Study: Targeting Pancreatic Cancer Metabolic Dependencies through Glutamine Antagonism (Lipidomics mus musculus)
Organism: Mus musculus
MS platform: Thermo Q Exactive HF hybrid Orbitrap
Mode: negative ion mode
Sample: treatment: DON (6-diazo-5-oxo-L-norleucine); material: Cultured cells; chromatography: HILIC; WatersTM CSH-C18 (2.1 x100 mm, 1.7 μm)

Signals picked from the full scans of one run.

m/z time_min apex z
450.245 6.35 2.4e4 1
529.274 6.35 2.3e4 1
441.254 6.35 1.8e4 1
567.536 6.35 1.7e4 -
597.262 6.35 1.6e4 1
505.229 6.35 1.5e4 1
509.241 6.35 1.0e4 -
491.214 6.35 9.6e3 1
457.230 6.35 9.3e3 -
665.249 6.35 7.9e3 1
611.277 6.35 7.5e3 -
591.245 6.35 7.2e3 -
463.346 6.35 7.1e3 -
518.233 6.35 6.6e3 -
409.210 6.35 6.4e3 -
729.627 6.35 6.1e3 -
512.245 6.35 6.0e3 -
403.343 6.39 1.1e4 1
779.473 6.39 9.5e3 -
829.489 6.46 1.1e4 1
793.504 6.48 1.0e4 -
843.520 6.48 7.0e3 -
665.441 6.52 7.4e3 -
407.296 6.57 7.3e3 1
805.489 6.59 3.6e4 1
514.387 6.61 1.9e4 1
511.412 6.61 1.6e4 1
487.368 6.61 7.9e3 -
731.488 6.61 7.8e3 1
497.397 6.61 6.5e3 -
708.484 6.63 2.9e4 1
694.468 6.63 6.0e3 1
855.505 6.67 2.0e4 1
691.457 6.74 1.5e4 1
731.536 6.76 1.3e4 1
407.296 6.85 2.6e4 1
734.499 6.91 4.7e4 1
720.483 6.91 8.5e3 -
793.504 6.94 3.9e4 1
769.504 6.94 1.9e4 1
